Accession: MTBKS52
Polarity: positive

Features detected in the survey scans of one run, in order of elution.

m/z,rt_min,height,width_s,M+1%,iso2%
186.968,2.52,2.3e1,3,-,-
490.258,2.55,3.0e0,4,-,-
131.920,2.55,2.0e0,5,-,-
111.026,2.55,2.3e1,4,-,-
100.506,2.55,7.1e0,5,-,-
137.059,2.56,1.8e1,3,-,-
102.092,2.57,8.8e0,5,-,-
100.008,2.58,2.0e0,3,-,-
311.106,2.60,1.7e1,4,-,-
186.960,2.60,2.5e1,4,-,-
112.022,2.60,7.7e0,6,-,-
142.957,2.60,5.8e0,6,-,-
130.071,2.60,5.1e0,4,-,-
101.042,2.61,4.1e0,4,-,-
114.973,2.65,1.4e1,7,-,-
117.939,2.65,1.2e1,4,-,-
218.111,2.65,2.0e0,5,-,-
107.072,2.65,2.0e0,5,-,-
154.986,2.66,8.3e0,4,-,-
117.976,2.66,3.0e0,2,-,-
281.152,2.66,5.8e1,2,-,-
143.956,2.66,8.1e0,3,-,-
139.983,2.67,7.1e0,4,-,-
185.958,2.67,5.6e0,5,-,-
113.965,2.68,5.2e1,7,-,-
123.040,2.68,1.1e1,3,-,-
129.961,2.68,5.1e0,6,-,-
111.981,2.69,9.0e0,5,-,-
308.098,2.70,6.8e1,4,-,-
404.153,2.71,5.6e1,4,-,-
116.067,2.71,7.1e0,5,-,-
114.971,2.71,1.6e1,4,-,-
502.184,2.71,3.0e0,3,-,-
130.971,2.73,6.1e1,5,-,-
149.957,2.73,8.3e0,5,-,-
211.070,2.74,3.0e0,7,-,-
177.049,2.76,8.5e0,5,-,-
102.080,2.76,3.0e0,4,-,-
128.953,2.78,4.9e1,22,-,-
111.019,2.78,2.4e1,8,-,-
115.963,2.79,1.3e1,5,-,-
111.521,2.82,3.0e0,3,-,-
114.973,2.83,1.5e1,5,-,-
259.050,2.85,5.2e1,3,-,-
189.128,2.85,2.0e1,2,-,-
139.029,2.85,1.1e1,5,-,-
143.973,2.86,7.1e0,3,-,-
171.991,2.86,6.7e0,3,-,-
474.250,2.86,6.1e0,4,-,-
112.512,2.86,4.1e0,5,-,-
114.077,2.87,1.3e1,4,-,-
101.040,2.87,7.3e0,4,-,-
113.969,2.88,5.5e1,5,-,-
130.969,2.88,5.6e1,4,-,-
186.955,2.88,2.3e1,5,-,-
114.968,2.88,8.1e0,4,-,-
443.195,2.88,4.1e0,4,-,-
101.044,2.88,4.1e0,5,-,-
119.069,2.88,3.0e0,2,-,-
128.950,2.89,4.5e1,6,-,-
139.994,2.89,7.0e0,3,-,-
126.964,2.91,6.1e0,4,-,-
117.932,2.93,1.1e1,8,-,-
143.964,2.93,7.1e0,3,-,-
163.954,2.93,4.1e0,3,-,-
186.963,2.95,2.8e1,6,-,-
125.980,2.96,2.0e0,4,-,-
165.070,2.98,2.0e0,5,-,-
102.100,2.99,7.1e0,2,-,-
142.956,2.99,7.1e0,5,-,-
458.263,2.99,5.1e0,5,-,-
130.969,3.00,6.1e1,11,-,-
117.946,3.02,6.4e0,4,-,-
102.128,3.02,3.0e0,5,-,-
111.984,3.03,1.3e1,9,-,-
141.962,3.04,5.4e1,16,-,-
102.015,3.04,7.1e0,3,-,-
281.041,3.04,7.1e0,3,-,-
156.979,3.04,1.0e1,7,-,-
116.079,3.04,2.0e0,5,-,-
208.955,3.05,3.0e0,3,-,-
184.987,3.06,6.1e0,3,-,-
202.948,3.07,6.1e0,7,-,-
107.072,3.08,4.1e0,2,-,-
203.037,3.09,6.1e0,3,-,-
281.131,3.09,2.0e0,4,-,-
114.968,3.10,1.4e1,4,-,-
155.003,3.10,1.1e1,5,-,-
172.014,3.10,8.7e0,2,-,-
391.289,3.10,5.1e0,4,-,-
101.053,3.10,4.1e0,4,-,-
470.183,3.10,3.0e0,5,-,-
727.174,3.12,5.1e0,3,-,-
115.963,3.14,9.1e0,4,-,-
157.039,3.15,7.7e0,4,-,-
149.952,3.15,6.1e0,3,-,-
441.073,3.15,3.0e0,6,-,-
128.955,3.16,5.4e1,16,-,-
436.181,3.16,5.9e0,3,-,-
114.077,3.18,1.1e1,4,-,-
192.067,3.19,1.7e1,3,-,-
130.060,3.20,1.4e1,4,-,-
110.017,3.20,1.0e1,4,-,-
130.972,3.21,4.6e1,4,-,-
186.960,3.21,2.8e1,4,-,-
411.092,3.21,2.4e1,3,-,-
113.065,3.22,2.1e1,3,-,-
179.071,3.22,4.1e0,4,-,-
101.040,3.23,5.1e0,3,-,-
137.978,3.23,4.1e0,3,-,-
561.235,3.24,8.9e1,2,-,-
112.016,3.24,1.8e1,4,-,-
141.964,3.25,5.0e1,8,-,-
186.965,3.25,3.2e1,4,-,-
112.021,3.25,7.3e0,6,-,-
392.160,3.25,6.1e0,6,-,-
112.956,3.26,1.1e1,6,-,-
208.930,3.26,4.1e0,4,-,-
125.962,3.27,4.1e0,4,-,-
119.059,3.29,4.1e0,4,-,-
113.966,3.30,6.0e1,22,-,-
441.120,3.31,8.8e0,3,-,-
130.969,3.32,5.7e1,4,-,-
100.503,3.32,8.1e0,7,-,-
158.963,3.32,9.0e1,6,-,-
313.066,3.32,5.1e0,4,-,-
126.954,3.37,5.1e0,5,-,-
114.974,3.38,1.7e1,7,-,-
553.263,3.38,3.0e0,4,-,-
102.095,3.39,9.1e0,4,-,-
141.966,3.41,5.3e1,3,-,-
147.048,3.42,4.5e1,5,-,-
111.980,3.42,1.7e1,3,-,-
438.016,3.43,8.6e0,3,-,-
143.006,3.43,3.0e0,5,-,-
111.022,3.43,3.8e1,16,-,-
102.112,3.43,3.0e0,4,-,-
115.967,3.44,1.1e1,7,-,-
503.214,3.44,5.8e0,6,-,-
349.085,3.44,3.0e0,5,-,-
171.991,3.47,1.1e1,6,-,-
102.014,3.47,6.7e0,9,-,-
111.517,3.47,5.1e0,6,-,-
110.021,3.48,9.3e0,3,-,-
417.280,3.48,9.1e0,2,-,-
158.006,3.48,8.1e0,4,-,-
117.930,3.48,6.0e0,6,-,-
128.953,3.48,5.2e1,9,-,-
114.077,3.48,1.1e1,4,-,-
126.967,3.48,7.1e0,7,-,-
179.077,3.49,5.1e0,5,-,-
100.507,3.50,6.1e0,3,-,-
114.971,3.52,9.1e0,4,-,-
163.100,3.54,3.1e1,4,-,-
102.089,3.55,8.8e0,6,-,-
117.091,3.56,3.4e1,3,-,-
145.933,3.57,1.1e1,3,-,-
139.033,3.57,8.1e0,5,-,-
597.139,3.59,2.7e1,4,-,-
437.181,3.59,2.5e1,5,-,-
149.048,3.59,3.0e0,3,-,-
159.969,3.61,1.1e1,5,-,-
436.176,3.62,8.7e1,8,-,-
155.009,3.63,1.0e1,4,-,-
139.010,3.63,6.0e0,7,-,-
177.055,3.64,8.1e1,2,-,-
128.955,3.65,5.1e1,4,-,-
565.144,3.65,1.2e1,4,-,-
126.953,3.65,4.1e0,6,-,-
113.965,3.66,5.7e1,4,-,-
241.890,3.67,4.1e0,3,-,-
143.957,3.68,8.4e0,3,-,-
115.965,3.69,1.6e1,4,-,-
612.164,3.69,7.1e0,7,-,-
141.962,3.70,4.7e1,6,-,-
102.098,3.70,7.2e0,4,-,-
114.965,3.70,6.1e0,4,-,-
111.981,3.72,1.8e1,3,-,-
642.209,3.75,3.0e0,3,-,-
113.965,3.75,5.7e1,11,-,-
165.998,3.75,4.1e0,5,-,-
129.956,3.75,3.0e0,5,-,-
461.093,3.76,6.1e0,3,-,-
406.168,3.78,8.9e1,5,-,-
130.970,3.79,6.3e1,21,-,-
722.113,3.79,3.0e0,3,-,-
1161.313,3.80,9.5e1,3,-,-
1215.223,3.80,5.8e1,2,-,-
681.061,3.80,3.7e1,3,-,-
629.146,3.80,1.3e1,3,-,-
110.014,3.80,1.2e1,4,-,-
1214.197,3.81,6.3e1,4,-,-
318.027,3.81,1.4e1,3,-,-
544.049,3.81,6.7e0,4,-,-
1185.308,3.81,9.1e0,3,-,-
139.029,3.82,1.3e1,2,-,-
177.052,3.82,1.2e1,3,-,-
406.162,3.83,8.6e1,6,-,-
727.206,3.83,7.4e1,3,-,-
112.015,3.84,1.7e1,3,-,-
925.129,3.84,1.2e1,4,-,-
111.020,3.85,3.2e1,6,-,-
582.565,3.86,4.3e1,4,-,-
616.044,3.86,5.1e0,4,-,-
141.962,3.87,4.3e1,3,-,-
114.072,3.88,1.4e1,3,-,-
102.095,3.89,7.1e0,5,-,-
172.005,3.91,1.2e1,2,-,-
156.971,3.91,7.1e0,4,-,-
666.058,3.93,3.8e1,4,-,-
128.954,3.96,4.9e1,19,-,-
112.019,3.96,1.6e1,5,-,-
186.954,3.97,2.7e1,3,-,-
114.967,3.97,1.9e1,3,-,-
111.984,3.97,1.8e1,5,-,-
581.153,3.98,8.5e1,6,-,-
113.966,3.98,5.8e1,20,-,-
175.160,3.98,2.4e1,3,-,-
145.937,4.00,1.6e1,3,-,-
479.990,4.00,7.5e0,6,-,-
610.257,4.01,3.8e1,3,-,-
263.168,4.01,5.3e0,3,-,-
355.063,4.03,7.1e1,5,-,-
437.989,4.08,9.0e1,4,-,-
141.964,4.08,4.7e1,9,-,-
100.509,4.08,8.1e0,11,-,-
434.018,4.09,5.7e1,3,-,-
610.281,4.10,2.0e1,7,-,-
159.100,4.14,2.4e1,2,-,-
100.511,4.14,1.1e1,6,-,-
1182.219,4.15,8.1e1,5,-,-
619.077,4.15,7.4e1,4,-,-
664.060,4.15,6.5e1,4,-,-
603.088,4.15,1.8e1,5,-,-
618.059,4.16,8.7e1,5,-,-
956.099,4.16,1.7e1,2,-,-
114.065,4.16,6.1e0,4,-,-
169.985,4.17,1.4e1,2,-,-
130.969,4.19,6.3e1,18,-,-
159.105,4.19,1.5e1,3,-,-
102.088,4.20,5.2e0,5,-,-
115.977,4.21,8.1e0,4,-,-
139.025,4.25,8.5e0,3,-,-
633.133,4.27,3.4e1,3,-,-
537.228,4.28,8.2e0,5,-,-
1211.314,4.29,5.2e1,3,-,-
529.050,4.30,3.3e1,4,-,-
611.141,4.30,2.4e1,4,-,-
156.965,4.30,6.1e0,3,-,-
130.968,4.32,4.8e1,5,-,-
111.522,4.32,4.1e0,4,-,-
139.976,4.33,9.1e0,3,-,-
141.964,4.36,4.4e1,9,-,-
145.938,4.36,1.3e1,4,-,-
784.653,4.38,1.0e1,4,-,-
115.976,4.38,9.1e0,6,-,-
756.174,4.39,7.2e1,4,-,-
755.188,4.39,4.3e1,3,-,-
105.035,4.39,2.5e1,3,-,-
143.959,4.39,5.1e0,4,-,-
665.079,4.40,2.7e1,3,-,-
112.957,4.40,8.8e0,5,-,-
754.824,4.40,6.1e0,5,-,-
841.140,4.41,4.4e1,3,-,-
1303.257,4.42,7.1e1,2,-,-
762.224,4.42,1.1e1,6,-,-
114.074,4.42,9.1e0,9,-,-
149.039,4.42,5.1e0,5,-,-
612.201,4.46,9.1e0,3,-,-
112.961,4.47,1.5e1,5,-,-
130.968,4.48,7.5e1,5,-,-
113.964,4.49,6.8e1,24,-,-
771.222,4.49,5.8e1,4,-,-
111.021,4.49,5.3e1,35,-,-
157.996,4.49,5.1e0,4,-,-
141.963,4.51,5.3e1,6,-,-
258.884,4.51,5.1e0,5,-,-
110.018,4.52,1.5e1,10,-,-
241.892,4.52,8.4e0,6,-,-
139.955,4.52,6.1e0,6,-,-
596.172,4.53,7.7e1,5,-,-
156.962,4.54,1.4e1,3,-,-
593.148,4.56,2.9e1,5,-,-
461.752,4.57,2.1e1,3,-,-
772.058,4.57,5.1e0,5,-,-
128.955,4.58,6.2e1,39,-,-
186.962,4.59,4.9e1,24,-,-
580.157,4.59,6.8e0,4,-,-
165.980,4.60,4.1e0,5,-,-
130.968,4.61,7.6e1,7,-,-
163.124,4.62,2.6e1,4,-,-
102.089,4.62,6.1e0,5,-,-
611.155,4.63,1.8e1,4,-,-
115.963,4.63,1.3e1,3,-,-
578.187,4.64,7.1e0,4,-,-
473.192,4.64,4.1e0,4,-,-
593.154,4.65,9.2e1,4,-,-
670.166,4.65,4.9e1,4,-,-
625.185,4.65,3.3e1,3,-,-
305.968,4.67,1.2e1,4,-,-
289.983,4.68,2.7e1,3,-,-
303.050,4.68,3.8e1,3,-,-
545.191,4.68,1.3e1,4,-,-
143.960,4.73,7.1e0,4,-,-
111.982,4.74,2.1e1,5,-,-
625.180,4.75,2.0e1,4,-,-
113.966,4.77,7.3e1,8,-,-
321.062,4.78,8.4e1,5,-,-
112.959,4.78,1.3e1,2,-,-
171.989,4.79,1.4e1,6,-,-
130.971,4.81,7.6e1,4,-,-
117.969,4.81,8.5e0,4,-,-
577.165,4.82,3.7e1,7,-,-
757.182,4.84,7.1e0,5,-,-
1624.246,4.85,2.9e1,3,-,-
650.135,4.85,9.1e0,3,-,-
186.960,4.87,3.3e1,4,-,-
778.029,4.87,1.2e1,5,-,-
111.519,4.87,5.1e0,5,-,-
827.129,4.88,3.2e1,5,-,-
414.076,4.88,2.2e1,4,-,-
154.989,4.89,1.6e1,5,-,-
159.971,4.89,9.1e0,4,-,-
128.953,4.90,5.7e1,3,-,-
595.160,4.90,4.6e1,5,-,-
347.077,4.90,5.2e1,3,-,-
100.506,4.92,1.1e1,3,-,-
450.203,4.94,3.0e0,5,-,-
130.969,4.95,6.3e1,20,-,-
111.018,4.95,5.2e1,4,-,-
580.185,4.96,7.3e1,5,-,-
102.031,4.96,6.1e0,4,-,-
140.965,4.97,4.1e0,4,-,-
186.963,4.98,4.5e1,5,-,-
114.969,4.99,1.7e1,10,-,-
671.200,5.00,3.7e1,7,-,-
139.990,5.00,1.4e1,13,-,-
569.312,5.01,8.5e1,4,-,-
115.982,5.01,8.1e0,8,-,-
128.954,5.02,6.6e1,12,-,-
111.521,5.02,9.1e0,8,-,-
129.960,5.03,4.1e0,4,-,-
159.967,5.06,1.2e1,3,-,-
117.928,5.06,6.3e0,4,-,-
110.020,5.07,2.2e1,6,-,-
182.988,5.07,1.3e1,4,-,-
112.011,5.07,3.0e1,8,-,-
144.998,5.08,3.9e0,4,-,-
627.203,5.12,1.0e1,4,-,-
177.060,5.12,8.1e0,4,-,-
695.014,5.12,3.0e0,6,-,-
763.169,5.13,1.7e1,4,-,-
801.227,5.15,9.1e1,3,-,-
113.966,5.15,6.7e1,7,-,-
115.965,5.15,1.8e1,4,-,-
115.971,5.16,1.8e1,4,-,-
112.957,5.16,1.5e1,5,-,-
141.963,5.17,5.5e1,7,-,-
156.964,5.17,1.5e1,3,-,-
639.179,5.18,3.0e1,4,-,-
799.184,5.18,2.7e1,7,-,-
147.056,5.18,1.1e1,5,-,-
102.097,5.18,7.1e0,5,-,-
100.507,5.19,1.4e1,7,-,-
111.986,5.20,2.4e1,5,-,-
112.967,5.20,1.6e1,5,-,-
236.939,5.21,5.3e0,4,-,-
139.983,5.22,1.0e1,7,-,-
114.967,5.22,9.8e0,11,-,-
114.079,5.22,8.7e0,4,-,-
859.195,5.28,9.5e1,4,-,-
592.047,5.28,6.8e1,3,-,-
1017.199,5.29,1.2e1,4,-,-
633.087,5.30,3.7e1,5,-,-
111.522,5.30,8.0e0,4,-,-
112.018,5.33,2.3e1,5,-,-
507.117,5.34,8.4e1,3,-,-
117.953,5.35,1.2e1,4,-,-
186.958,5.36,4.7e1,7,-,-
115.965,5.36,1.7e1,3,-,-
100.510,5.36,1.3e1,5,-,-
771.168,5.37,1.2e1,4,-,-
142.969,5.37,7.9e0,8,-,-
520.226,5.38,2.7e1,2,-,-
185.972,5.38,8.0e0,4,-,-
112.012,5.39,2.6e1,7,-,-
835.294,5.39,2.1e1,3,-,-
172.002,5.39,1.5e1,4,-,-
145.934,5.39,9.2e0,3,-,-
258.904,5.40,9.0e0,5,-,-
359.146,5.40,3.0e0,4,-,-
128.952,5.40,6.6e1,10,-,-
111.985,5.40,3.1e1,5,-,-
185.115,5.40,9.1e0,5,-,-
114.073,5.41,1.1e1,6,-,-
125.965,5.41,4.1e0,4,-,-
100.505,5.42,1.7e1,5,-,-
169.984,5.45,1.6e1,5,-,-
464.134,5.45,8.1e0,3,-,-
110.017,5.47,1.6e1,7,-,-
